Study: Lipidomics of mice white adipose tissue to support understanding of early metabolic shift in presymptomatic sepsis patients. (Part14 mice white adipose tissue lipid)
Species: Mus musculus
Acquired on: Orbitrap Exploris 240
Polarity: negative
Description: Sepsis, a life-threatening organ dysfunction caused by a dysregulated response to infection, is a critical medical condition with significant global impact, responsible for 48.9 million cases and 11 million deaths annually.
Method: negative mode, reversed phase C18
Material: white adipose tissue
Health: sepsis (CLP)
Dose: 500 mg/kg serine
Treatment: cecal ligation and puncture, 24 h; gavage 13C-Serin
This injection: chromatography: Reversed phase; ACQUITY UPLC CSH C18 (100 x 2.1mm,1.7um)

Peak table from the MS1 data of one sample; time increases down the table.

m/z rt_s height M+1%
969.101 413 2.5e5 -
1038.078 414 5.8e5 85
966.104 414 3.4e5 -
956.073 414 2.5e5 -
959.072 414 2.3e5 83
1026.067 414 1.7e5 80
1028.049 415 9.0e5 87
586.228 415 1.9e5 32
1011.128 415 4.4e5 51
1018.021 415 3.2e5 82
1031.047 416 6.2e5 63
958.072 416 3.0e5 -
770.513 416 2.5e5 56
1020.018 417 4.1e5 70
957.074 417 1.9e5 -
576.200 417 1.6e5 -
750.529 417 3.1e5 45
303.939 418 1.7e5 -
207.837 419 5.1e5 -
209.834 421 1.7e5 -
1102.068 422 1.6e5 100
782.637 423 1.1e6 45
205.840 423 5.0e5 -
1104.066 423 1.9e5 72
876.575 424 2.2e5 53
200.859 424 1.4e5 -
734.294 425 1.6e5 39
255.822 426 1.7e5 -
257.819 428 1.7e5 -
773.580 428 1.7e5 56
894.092 432 3.0e5 67
203.087 432 2.2e5 -
956.096 432 1.7e5 -
916.146 432 9.8e5 78
859.198 432 3.3e5 66
920.170 432 2.8e5 75
904.127 432 2.0e5 -
930.199 432 1.8e5 82
919.095 433 2.2e5 58
815.232 433 1.8e5 79
958.094 433 1.8e5 74
720.222 433 1.7e5 61
863.158 433 1.5e5 79
946.071 434 1.6e5 78
957.099 434 1.5e5 -
710.193 434 1.4e5 52
817.158 434 2.1e5 78
905.126 434 1.7e5 -
911.062 434 1.5e5 38
844.532 434 1.5e5 -
933.133 435 1.8e5 77
952.051 436 2.3e5 71
1028.050 437 1.5e5 86
1007.148 439 1.7e5 88
956.072 439 1.5e5 89
953.537 440 1.5e5 48
502.137 442 2.2e5 -
297.047 442 1.5e5 -
221.842 442 4.6e5 -
895.154 442 2.0e5 66
805.195 443 1.7e5 -
830.494 443 1.5e5 53
894.547 444 4.7e5 57
956.517 444 2.7e5 56
504.135 444 1.6e5 -
271.921 444 1.6e5 -
229.921 444 2.7e5 -
816.531 444 1.7e5 50
1024.504 445 1.6e5 -
261.892 446 2.6e5 -
263.889 447 1.9e5 -
219.892 447 1.7e5 -
219.845 448 7.6e5 -
696.278 449 3.0e5 42
746.512 449 4.9e5 52
720.497 449 2.1e5 56
903.003 451 1.7e5 -
914.027 452 7.1e5 72
903.999 452 2.9e5 71
912.030 453 5.9e5 88
939.104 453 2.2e5 -
817.570 453 1.6e5 -
856.513 453 1.5e5 -
901.180 453 3.2e5 64
750.133 453 2.5e5 -
984.085 453 2.2e5 -
892.171 454 4.0e5 -
945.081 454 3.5e5 65
967.099 454 2.7e5 -
1001.093 454 2.5e5 68
1000.091 454 2.0e5 -
949.086 454 1.7e5 77
749.580 455 1.0e6 46
952.049 455 9.9e5 94
930.114 455 6.6e5 77
944.020 455 6.5e5 67
920.081 455 6.1e5 80
943.023 455 4.8e5 -
671.099 455 2.8e5 64
976.129 455 2.4e5 -
